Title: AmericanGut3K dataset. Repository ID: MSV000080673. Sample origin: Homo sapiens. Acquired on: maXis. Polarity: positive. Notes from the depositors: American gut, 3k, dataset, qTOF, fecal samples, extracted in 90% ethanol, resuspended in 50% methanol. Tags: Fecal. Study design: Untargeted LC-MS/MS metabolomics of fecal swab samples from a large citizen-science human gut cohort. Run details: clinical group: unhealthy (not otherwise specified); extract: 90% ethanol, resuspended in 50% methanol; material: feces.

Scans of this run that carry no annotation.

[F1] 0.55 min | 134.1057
M/Z: 86.0968; 87.1010; 88.0995; 92.9504; 134.1080
I(rel): 15; 100; 5; 3; 14

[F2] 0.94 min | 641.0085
M/Z: 130.0863; 166.0895; 192.9995; 294.9125; 335.9614; 345.0599; 375.0167; 389.0331; 393.9755; 480.1566; 488.8365; 501.9822; 518.0172; 545.0560; 590.1023; 592.9376; 602.0451; 641.0076
I(rel): 28; 38; 28; 31; 25; 29; 51; 45; 28; 57; 46; 32; 35; 48; 37; 31; 52; 100

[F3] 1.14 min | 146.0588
M/Z: 101.9708; 111.0169; 111.0430; 122.0183; 128.0391; 128.9470; 129.0559; 146.0575
I(rel): 7; 6; 6; 5; 4; 6; 8; 100

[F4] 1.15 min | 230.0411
M/Z: 84.0830; 85.1047; 151.0314; 161.0262; 167.9547; 193.9767; 207.0079; 225.0466; 230.0401
I(rel): 20; 20; 18; 13; 13; 16; 10; 20; 100

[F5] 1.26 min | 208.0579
M/Z: 87.0459; 89.0583; 103.0390; 118.0673; 119.0680; 128.0508; 146.0589; 147.0623; 148.0367; 148.0673; 151.9965; 163.0970; 184.9689; 187.0872; 190.0505; 191.0976; 203.9429
I(rel): 3; 3; 3; 2; 5; 8; 100; 17; 5; 3; 3; 11; 3; 3; 7; 3; 3

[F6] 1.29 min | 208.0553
M/Z: 89.0580; 103.0426; 103.0787; 128.0509; 129.0288; 134.0368; 134.9771; 146.0593; 147.0622; 148.0407; 148.9904; 151.1524; 163.0939; 181.0993; 190.0008; 190.0578; 190.2035; 191.0889
I(rel): 4; 7; 7; 7; 4; 7; 3; 100; 13; 14; 4; 5; 26; 4; 4; 8; 4; 7

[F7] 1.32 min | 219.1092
M/Z: 86.0994; 90.0543; 113.0601; 136.0736; 140.0638; 144.0652; 175.0879; 176.9290; 190.9602; 202.1031; 203.1076; 212.9215; 213.1709; 217.1030; 219.1094
I(rel): 23; 21; 17; 23; 25; 24; 21; 17; 22; 17; 15; 37; 22; 53; 100

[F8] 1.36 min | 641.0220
M/Z: 99.0443; 151.0054; 229.9173; 374.9489; 432.8600; 440.7636; 455.9850; 456.9749; 471.0629; 510.0876; 562.0137; 567.7118; 572.4542; 579.9421; 602.0429
I(rel): 77; 52; 36; 43; 77; 41; 50; 61; 36; 95; 41; 50; 100; 41; 57

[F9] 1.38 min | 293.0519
M/Z: 115.0053; 122.0273; 144.0433; 153.0887; 155.1141; 183.9556; 192.9779; 195.0544; 202.0887; 214.9804; 221.0661; 248.9711; 252.9768; 257.0476; 265.0572; 266.0521; 270.0432; 271.0016
I(rel): 8; 8; 7; 10; 10; 10; 7; 13; 7; 8; 7; 6; 15; 11; 100; 8; 6; 7

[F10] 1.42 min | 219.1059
M/Z: 131.9711; 150.8469; 173.9259; 188.9253; 193.0628; 210.0719; 217.1012; 219.1090
I(rel): 18; 16; 14; 15; 14; 14; 100; 76

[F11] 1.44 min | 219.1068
M/Z: 84.9620; 102.9694; 140.9974; 148.0582; 163.0748; 168.0604; 173.0756; 190.9548; 194.9883; 203.0339; 212.9927; 217.1039; 219.1064
I(rel): 22; 20; 16; 14; 20; 25; 16; 25; 25; 19; 15; 84; 100

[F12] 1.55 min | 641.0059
M/Z: 172.9111; 290.9364; 332.2219; 340.0634; 380.0389; 405.9889; 433.0370; 452.9919; 460.9093; 464.7292; 502.4754; 581.9895; 602.0248; 609.0617; 611.5624; 622.0225; 638.6589; 641.0106
I(rel): 33; 33; 37; 35; 33; 39; 63; 41; 39; 35; 33; 46; 100; 48; 48; 54; 35; 76

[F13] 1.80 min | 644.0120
M/Z: 229.0516; 252.9299; 278.0847; 298.0403; 324.9180; 408.9980; 414.3517; 439.0376; 442.9321; 467.8089; 500.9832; 519.0093; 534.9614; 580.1374; 603.0109; 641.0169; 641.4871; 644.0069
I(rel): 7; 7; 12; 6; 7; 12; 8; 6; 6; 6; 6; 7; 6; 9; 10; 13; 8; 100

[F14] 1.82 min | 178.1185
M/Z: 119.0477; 122.0202; 149.0114; 166.9841; 168.9825; 178.1212
I(rel): 10; 3; 4; 6; 4; 100

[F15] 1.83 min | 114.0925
M/Z: 86.0973; 90.9493; 91.0241; 96.0804; 100.9440; 108.9555; 109.9603; 114.0920
I(rel): 6; 5; 6; 4; 4; 7; 6; 100

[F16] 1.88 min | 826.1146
M/Z: 188.0706; 205.0657; 205.0996; 331.9593; 413.9209; 439.9352; 462.1568; 481.0631; 513.5425; 539.9968; 557.8464; 600.0265; 618.9974; 621.9589; 622.0271; 622.3788; 623.0256; 693.8701
I(rel): 13; 6; 16; 9; 7; 7; 9; 10; 8; 7; 6; 6; 7; 10; 100; 8; 17; 6

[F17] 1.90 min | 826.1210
M/Z: 125.9903; 188.0688; 199.0581; 205.0984; 393.9678; 405.4728; 436.0053; 455.8382; 477.9897; 549.0161; 560.0303; 582.9087; 622.0298; 623.0397; 624.0277; 729.0303; 738.0931; 772.5237
I(rel): 6; 19; 6; 16; 9; 8; 6; 5; 7; 7; 7; 5; 100; 17; 12; 6; 7; 7

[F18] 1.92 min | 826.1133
M/Z: 146.0604; 173.9931; 188.0753; 205.0988; 206.0980; 330.9040; 352.9364; 356.4406; 366.1494; 367.0828; 540.0049; 587.0552; 621.9698; 622.0276; 623.0283; 628.0929; 639.3645; 670.8281
I(rel): 6; 7; 16; 28; 11; 8; 7; 7; 7; 6; 6; 8; 17; 100; 14; 8; 7; 6

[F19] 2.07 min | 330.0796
M/Z: 187.1032; 192.0663; 193.0752; 196.0351; 209.0704; 221.0685; 249.0652; 250.0662; 265.0593; 266.0703; 267.0777; 283.0738; 293.0535; 294.0576; 311.0658; 312.0687; 313.0698; 330.0801
I(rel): 2; 7; 4; 5; 8; 4; 16; 3; 22; 2; 4; 3; 66; 13; 100; 16; 3; 27

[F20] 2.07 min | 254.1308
M/Z: 87.0422; 88.0484; 89.0601; 103.0410; 103.0788; 119.0495; 121.0869; 122.0954; 131.0714; 132.0727; 133.0854; 147.0690; 151.0973; 177.1152; 195.1273; 207.1205; 235.1144; 239.1485
I(rel): 6; 7; 70; 43; 11; 6; 21; 5; 26; 8; 56; 7; 14; 15; 7; 28; 15; 100

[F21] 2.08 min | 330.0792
M/Z: 168.0405; 192.0668; 196.0386; 209.0694; 221.0683; 224.0320; 237.0649; 249.0642; 250.0681; 265.0595; 266.0639; 267.0742; 293.0546; 294.0590; 311.0648; 312.0670; 313.0711; 330.0786
I(rel): 2; 5; 5; 7; 3; 3; 4; 14; 3; 20; 4; 4; 72; 15; 100; 24; 3; 20

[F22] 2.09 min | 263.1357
M/Z: 203.0603; 261.1289; 263.1370
I(rel): 3; 100; 34

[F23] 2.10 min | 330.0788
M/Z: 192.0686; 193.0734; 196.0384; 209.0692; 221.0693; 224.0358; 237.0649; 249.0647; 250.0685; 265.0602; 266.0631; 283.0693; 293.0547; 294.0576; 311.0649; 312.0681; 313.0709; 330.0789
I(rel): 4; 4; 5; 4; 4; 3; 4; 12; 3; 18; 4; 3; 62; 14; 100; 22; 2; 20

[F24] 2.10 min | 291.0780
M/Z: 88.0362; 100.0805; 135.0674; 159.0306; 174.0631; 177.0378; 195.0557; 202.0788; 205.0413; 221.0694; 222.0175; 225.0668; 248.0710; 248.9097; 262.0943; 274.0383; 289.0864; 291.0790
I(rel): 6; 7; 6; 6; 6; 19; 20; 8; 8; 11; 14; 7; 6; 8; 6; 7; 100; 93

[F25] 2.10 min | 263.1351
M/Z: 261.1299; 263.1364
I(rel): 100; 26

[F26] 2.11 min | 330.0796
M/Z: 192.0681; 193.0749; 196.0382; 209.0695; 221.0696; 224.0342; 237.0652; 249.0652; 250.0657; 265.0605; 266.0638; 283.0724; 293.0549; 294.0579; 311.0658; 312.0693; 313.0671; 330.0785
I(rel): 6; 4; 4; 5; 4; 3; 3; 17; 3; 20; 3; 3; 73; 14; 100; 18; 2; 21

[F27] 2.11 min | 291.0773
M/Z: 83.1004; 92.0556; 133.0184; 139.0412; 147.0406; 151.0199; 203.0560; 210.0852; 219.1646; 221.0676; 243.0406; 251.0807; 265.0508; 265.0953; 271.0278; 289.0889; 289.1267; 291.0795
I(rel): 5; 5; 5; 4; 4; 5; 8; 5; 4; 7; 5; 7; 5; 5; 5; 100; 7; 46

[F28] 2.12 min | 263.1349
M/Z: 193.0596; 258.1898; 261.1304; 263.1352
I(rel): 6; 3; 100; 41

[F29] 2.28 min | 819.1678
M/Z: 190.0173; 208.0285; 226.0370; 252.0204; 270.0301; 341.0776; 359.0905; 367.0601; 385.0699; 386.0741; 403.0792; 404.0860; 429.0575; 447.0713; 448.0763; 449.0807; 624.1129; 625.1163
I(rel): 8; 14; 18; 5; 13; 5; 4; 4; 30; 8; 30; 4; 19; 100; 18; 4; 27; 10

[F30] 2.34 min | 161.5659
M/Z: 82.0185; 100.0268; 100.9922; 103.8507; 105.0366; 113.0352; 119.0036; 119.0391; 126.0428; 132.0427; 132.9568; 135.0489; 136.0508; 137.0116; 139.0511; 140.0481; 145.0163; 148.0569
I(rel): 10; 13; 15; 16; 9; 11; 17; 12; 69; 13; 10; 34; 12; 29; 91; 9; 13; 100

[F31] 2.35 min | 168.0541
M/Z: 84.9600; 100.9935; 102.9710; 113.0364; 119.0006; 122.0415; 126.0448; 127.0498; 128.1599; 132.9767; 133.0134; 135.0498; 139.0518; 143.9923; 146.0441; 148.0565; 155.0471; 168.0538
I(rel): 3; 2; 3; 3; 3; 3; 11; 2; 2; 2; 2; 5; 13; 3; 3; 14; 2; 100

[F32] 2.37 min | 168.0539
M/Z: 84.9612; 104.0271; 120.9785; 121.0858; 125.9875; 126.0417; 130.0581; 133.0302; 139.0511; 139.9845; 146.0382; 148.0549; 151.0943; 153.0437; 155.0483; 163.0317; 168.0549
I(rel): 16; 5; 6; 7; 4; 20; 14; 6; 31; 5; 6; 19; 5; 6; 19; 6; 100

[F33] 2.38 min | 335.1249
M/Z: 164.0704; 182.0815; 184.0740; 233.0717; 254.0815; 275.1088; 276.1123; 299.1037; 300.0834; 301.0847; 317.1121; 318.0963; 333.1150; 335.1220
I(rel): 5; 6; 2; 2; 4; 9; 2; 5; 11; 2; 27; 10; 100; 99

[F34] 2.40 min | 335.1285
M/Z: 122.0617; 136.0748; 164.0407; 195.8031; 198.0554; 239.0804; 283.3532; 299.1020; 300.0880; 303.0903; 303.1395; 310.0251; 315.1546; 317.1136; 318.1009; 319.0924; 333.1133; 335.1237
I(rel): 5; 9; 4; 4; 4; 3; 5; 13; 10; 4; 7; 4; 5; 33; 11; 4; 45; 100

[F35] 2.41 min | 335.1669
M/Z: 86.0980; 136.0766; 142.0833; 147.0736; 150.0279; 151.8667; 168.0817; 184.0892; 207.1149; 227.0449; 252.1065; 282.0345; 303.1436; 312.9892; 317.1044; 333.1124; 333.1600; 335.1657
I(rel): 6; 8; 5; 9; 6; 5; 6; 5; 5; 6; 7; 7; 22; 6; 12; 20; 6; 100

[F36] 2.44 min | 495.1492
M/Z: 93.0701; 142.9361; 180.1013; 183.0731; 199.0582; 239.1315; 259.1104; 264.0756; 265.2417; 287.1520; 366.0364; 375.1990; 376.2148; 443.2543; 470.9778; 475.2312; 493.1736; 495.1468
I(rel): 2; 2; 2; 2; 2; 2; 2; 2; 3; 2; 3; 11; 2; 2; 2; 2; 5; 100

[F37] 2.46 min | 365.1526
M/Z: 128.0693; 147.0776; 149.0227; 211.0529; 217.1358; 235.0600; 235.0836; 262.1386; 274.1547; 275.1095; 276.1099; 283.1101; 305.1563; 345.0911; 347.1590; 363.1612; 363.2507; 365.1566
I(rel): 2; 2; 2; 2; 2; 3; 2; 2; 2; 3; 2; 2; 2; 2; 2; 40; 2; 100

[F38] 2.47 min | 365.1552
M/Z: 100.0712; 143.1138; 178.1337; 183.0705; 202.0891; 215.0902; 272.1734; 286.0580; 305.1603; 311.1284; 328.0401; 347.1716; 363.1619; 365.1567
I(rel): 1; 1; 1; 1; 1; 1; 1; 1; 2; 1; 1; 1; 42; 100

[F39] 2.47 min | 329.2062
M/Z: 87.0450; 89.0602; 90.0644; 107.0697; 133.0857; 134.0884; 177.1111; 178.1142; 221.1375; 239.1493; 283.1746; 327.2004; 329.2051
I(rel): 2; 98; 6; 3; 100; 11; 43; 6; 8; 7; 10; 97; 5

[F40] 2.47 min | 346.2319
M/Z: 89.0604; 90.0636; 133.0856; 134.0887; 177.1115; 178.1147; 183.0776; 221.1368; 239.1464; 283.1730; 327.2002; 328.2035; 329.2057; 344.2277
I(rel): 38; 3; 42; 4; 19; 2; 5; 5; 3; 4; 100; 28; 5; 5

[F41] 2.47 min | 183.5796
M/Z: 91.0306; 100.9914; 113.9628; 122.0399; 126.0465; 135.0500; 138.0520; 139.0520; 141.9573; 145.0163; 147.0458; 148.0553; 155.9868; 159.9687; 161.0126; 161.0652; 163.0266; 181.0387
I(rel): 3; 3; 6; 3; 8; 6; 2; 31; 5; 5; 3; 11; 2; 4; 3; 100; 17; 6

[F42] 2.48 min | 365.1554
M/Z: 305.1557; 363.1620; 365.1578
I(rel): 8; 100; 21

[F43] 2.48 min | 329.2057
M/Z: 87.0442; 89.0604; 90.0640; 107.0708; 133.0856; 134.0892; 177.1115; 178.1137; 195.1222; 221.1380; 239.1476; 283.1750; 327.2004; 329.2034
I(rel): 2; 94; 7; 3; 100; 11; 39; 5; 4; 9; 7; 9; 95; 4

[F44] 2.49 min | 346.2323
M/Z: 89.0604; 90.0642; 133.0857; 134.0898; 177.1111; 178.1136; 183.0769; 221.1369; 239.1488; 283.1736; 327.2003; 328.2035; 329.2043; 344.2285
I(rel): 45; 3; 47; 5; 21; 3; 4; 4; 4; 4; 100; 30; 5; 7

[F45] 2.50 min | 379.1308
M/Z: 319.1354; 320.1441; 377.0855; 377.1417; 379.1318
I(rel): 18; 4; 2; 100; 20

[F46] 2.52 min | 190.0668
M/Z: 113.0400; 120.0235; 126.0429; 135.0443; 139.0483; 139.9786; 143.0839; 148.0558; 152.0595; 157.0530; 161.0636; 162.0690; 163.0300; 169.0051; 171.0829; 173.0667; 174.9990; 190.0673
I(rel): 3; 3; 7; 3; 10; 2; 2; 4; 4; 4; 28; 7; 2; 3; 4; 3; 5; 100

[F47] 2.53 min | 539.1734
M/Z: 239.0877; 290.1074; 328.1911; 351.0624; 365.0369; 373.4156; 419.2236; 420.2308; 433.8591; 437.2397; 440.2512; 442.2108; 452.0740; 469.0280; 503.1473; 519.2615; 523.2067; 539.1776
I(rel): 2; 2; 3; 2; 2; 2; 15; 3; 2; 3; 2; 2; 2; 2; 2; 2; 2; 100

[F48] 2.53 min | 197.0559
M/Z: 126.0440; 126.9736; 133.0319; 133.1033; 135.0520; 139.0474; 141.0497; 145.0239; 146.0339; 148.0590; 155.0466; 159.0456; 168.0542; 168.9117; 190.9716; 197.0571
I(rel): 4; 5; 6; 6; 6; 13; 6; 7; 6; 6; 6; 6; 23; 4; 6; 100

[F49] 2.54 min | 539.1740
M/Z: 236.9300; 256.0232; 283.1094; 298.0763; 355.1708; 419.2246; 420.2313; 436.2140; 437.2382; 438.2403; 439.2555; 439.4398; 440.2401; 459.2164; 489.1187; 536.1414; 537.1599; 539.1735
I(rel): 3; 2; 2; 2; 2; 17; 4; 2; 5; 3; 3; 2; 4; 2; 2; 3; 3; 100

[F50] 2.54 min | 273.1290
M/Z: 112.1103; 126.0904; 145.0454; 149.9631; 153.0472; 187.0954; 200.1223; 209.0933; 210.1878; 211.1161; 216.0976; 220.0340; 230.9205; 234.9487; 255.1121; 255.1419; 256.1185; 273.1292
I(rel): 5; 6; 6; 5; 6; 7; 5; 6; 8; 17; 7; 7; 6; 6; 44; 6; 6; 100

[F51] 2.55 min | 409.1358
M/Z: 146.0191; 160.0638; 199.0708; 228.1379; 242.1213; 292.0938; 301.0935; 302.1015; 319.1040; 328.1208; 333.6606; 359.2258; 373.1134; 391.1220; 391.1935; 392.1219; 407.1814; 409.1328
I(rel): 5; 6; 5; 6; 4; 5; 24; 4; 7; 4; 3; 4; 5; 60; 4; 4; 4; 100

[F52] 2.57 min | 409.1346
M/Z: 102.0627; 178.0536; 187.0507; 187.0621; 212.0424; 230.1163; 257.1006; 259.0594; 263.0586; 269.1026; 301.0955; 302.1132; 341.2515; 391.1233; 391.1841; 392.1325; 407.1879; 409.1342
I(rel): 3; 3; 3; 3; 4; 3; 3; 3; 3; 3; 13; 3; 3; 34; 3; 8; 29; 100

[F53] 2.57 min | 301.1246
M/Z: 107.0512; 109.0670; 116.9864; 120.0827; 146.0578; 187.1093; 195.0888; 200.1411; 218.0180; 225.0020; 227.1019; 249.0825; 266.2508; 283.1766; 290.0566; 299.1878; 299.2570; 301.1235
I(rel): 8; 8; 6; 3; 4; 4; 4; 4; 4; 3; 6; 6; 4; 8; 4; 9; 5; 100

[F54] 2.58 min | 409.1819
M/Z: 123.1147; 214.1124; 236.0597; 250.1447; 259.0776; 301.0883; 305.1548; 357.1047; 363.1661; 365.1364; 389.0861; 389.2090; 391.0810; 391.1256; 392.1269; 407.1228; 407.1893; 409.1836
I(rel): 1; 1; 1; 1; 1; 2; 2; 2; 1; 1; 2; 2; 2; 8; 3; 3; 47; 100

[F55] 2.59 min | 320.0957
M/Z: 146.0237; 150.0589; 164.8973; 180.2298; 191.0272; 199.0860; 227.0829; 255.0718; 256.0764; 263.0796; 277.1043; 283.0721; 284.0797; 285.0630; 289.0475; 301.0809; 302.0806; 320.0954
I(rel): 13; 12; 14; 13; 15; 21; 35; 58; 24; 11; 14; 100; 19; 12; 19; 97; 33; 32

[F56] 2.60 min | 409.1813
M/Z: 84.0826; 133.0862; 164.0309; 213.0795; 273.0946; 283.1605; 301.0949; 302.0928; 349.1820; 350.1861; 364.0960; 365.1517; 389.1541; 389.9470; 391.1197; 407.1865; 409.1822
I(rel): 1; 1; 1; 1; 1; 1; 2; 2; 5; 1; 1; 1; 1; 1; 6; 39; 100

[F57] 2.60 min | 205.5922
M/Z: 100.9922; 125.9975; 126.0415; 127.0433; 135.0491; 139.0515; 145.0176; 148.0595; 161.0640; 163.0272; 174.0734; 181.0365; 181.9409; 183.0775; 184.0732; 189.0395; 201.0440
I(rel): 5; 3; 6; 3; 7; 14; 9; 8; 99; 32; 4; 9; 3; 100; 5; 8; 3

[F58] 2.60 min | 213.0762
M/Z: 89.0609; 117.0265; 139.0497; 146.0402; 147.0179; 147.0379; 148.0337; 149.9393; 151.0716; 154.0315; 160.0510; 161.0670; 178.9954; 181.0594; 183.0729; 195.9985; 205.0151; 213.0779
I(rel): 8; 6; 6; 10; 7; 30; 6; 5; 5; 8; 7; 5; 5; 5; 10; 5; 18; 100

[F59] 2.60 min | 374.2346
M/Z: 89.0606; 90.0639; 91.0662; 107.0701; 133.0857; 134.0887; 135.0895; 177.1111; 178.1138; 179.1164; 221.1420; 222.1399; 283.1748; 284.1790; 328.2026; 371.2253; 372.2302; 374.2326
I(rel): 100; 32; 6; 5; 89; 45; 8; 33; 24; 5; 4; 8; 4; 7; 5; 5; 100; 3

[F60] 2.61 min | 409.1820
M/Z: 349.1823; 407.1881; 409.1847
I(rel): 9; 100; 17

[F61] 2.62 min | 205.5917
M/Z: 86.1031; 100.9914; 105.0408; 112.0714; 139.0511; 143.0031; 145.0167; 145.1045; 148.0569; 161.0641; 162.0638; 163.0278; 174.0711; 181.0409; 183.0767; 189.0439; 193.0657; 196.0711
I(rel): 4; 8; 5; 8; 21; 13; 8; 5; 15; 91; 6; 24; 6; 18; 100; 15; 8; 7

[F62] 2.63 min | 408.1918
M/Z: 349.1827; 350.1853; 408.1913
I(rel): 50; 9; 100

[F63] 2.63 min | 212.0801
M/Z: 118.9991; 122.0410; 126.0442; 139.0521; 146.0418; 147.0387; 148.0535; 161.0654; 163.0238; 168.0565; 174.0707; 177.0427; 181.0366; 183.0791; 195.1204; 202.0284; 207.0562; 212.0786
I(rel): 3; 2; 4; 7; 2; 4; 4; 16; 5; 6; 2; 4; 2; 27; 2; 2; 6; 100

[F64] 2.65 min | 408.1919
M/Z: 301.0907; 349.1818; 350.1889; 371.0659; 389.0767; 391.1269; 408.1920
I(rel): 3; 50; 8; 5; 6; 7; 100

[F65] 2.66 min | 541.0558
M/Z: 108.0483; 156.0103; 271.0309; 272.0356; 273.0283; 459.2832; 484.0840; 539.2231
I(rel): 3; 44; 100; 11; 9; 2; 2; 2

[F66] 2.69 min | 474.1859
M/Z: 93.9124; 175.0981; 183.0933; 199.0805; 221.0562; 233.9566; 255.0747; 283.0692; 301.0837; 318.1718; 319.0143; 319.0933; 321.9600; 353.0574; 415.2444; 420.1497; 456.2783; 474.1927
I(rel): 8; 6; 5; 7; 6; 5; 16; 33; 32; 10; 7; 100; 6; 5; 5; 5; 6; 16

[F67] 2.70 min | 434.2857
M/Z: 87.0448; 89.0604; 133.0856; 134.0894; 177.1116; 178.1142; 221.1381; 227.1033; 265.1632; 327.2001; 371.2253; 415.2534; 416.2566; 417.2578; 432.2792
I(rel): 2; 34; 40; 3; 20; 2; 6; 6; 2; 3; 3; 100; 23; 5; 33

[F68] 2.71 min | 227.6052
M/Z: 117.0400; 130.0490; 139.0521; 145.0158; 152.0597; 161.0650; 163.0262; 174.0728; 181.0385; 182.0406; 183.0786; 184.0807; 189.0399; 196.0883; 205.0909; 207.0534; 208.0550; 225.0607
I(rel): 8; 5; 11; 14; 9; 59; 42; 18; 16; 5; 57; 5; 10; 5; 100; 54; 6; 23

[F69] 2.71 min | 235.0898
M/Z: 138.0328; 146.0449; 147.0376; 150.9677; 160.0426; 162.9937; 176.0330; 176.9824; 179.0028; 182.0592; 204.0690; 205.0106; 207.0125; 213.0766; 223.0206; 226.0867; 231.0323; 235.0898
I(rel): 18; 6; 55; 6; 17; 6; 6; 8; 24; 20; 20; 20; 10; 12; 8; 11; 11; 100

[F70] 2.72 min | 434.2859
M/Z: 89.0605; 133.0856; 134.0888; 177.1116; 221.1370; 227.1034; 265.1636; 327.1992; 371.2267; 415.2531; 416.2565; 417.2594; 432.2804
I(rel): 37; 39; 2; 20; 7; 8; 3; 3; 3; 100; 23; 5; 31

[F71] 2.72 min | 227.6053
M/Z: 100.9918; 119.0058; 125.0306; 139.0508; 145.0179; 160.0554; 161.0382; 161.0639; 163.0264; 181.0390; 183.0772; 184.0908; 189.0423; 205.0905; 206.0915; 207.0529; 208.0538; 225.0615
I(rel): 4; 4; 4; 14; 12; 3; 3; 43; 25; 7; 58; 3; 20; 100; 5; 34; 4; 12

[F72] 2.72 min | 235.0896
M/Z: 139.0552; 140.0480; 146.0409; 147.0368; 160.0446; 161.0451; 161.0651; 168.0523; 174.0736; 179.0014; 181.0540; 183.0772; 204.0768; 205.0156; 212.0741; 213.0751; 223.0237; 235.0904
I(rel): 20; 7; 8; 54; 10; 7; 11; 10; 7; 13; 6; 25; 9; 23; 11; 11; 11; 100

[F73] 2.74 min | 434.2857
M/Z: 89.0604; 133.0855; 134.0893; 177.1110; 221.1368; 265.1630; 283.1734; 327.2001; 371.2270; 415.2530; 416.2559; 417.2593; 432.2800
I(rel): 34; 37; 3; 20; 6; 2; 2; 3; 3; 100; 18; 5; 32

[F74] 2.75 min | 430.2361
M/Z: 87.0450; 89.0606; 103.0393; 131.0697; 133.0855; 147.0647; 175.0949; 177.1114; 178.1155; 191.0912; 221.1376; 235.1177; 279.1378; 309.1909; 327.2038; 415.2536; 416.2579; 430.2376
I(rel): 8; 54; 43; 7; 69; 8; 5; 35; 4; 9; 10; 7; 4; 5; 5; 100; 14; 7
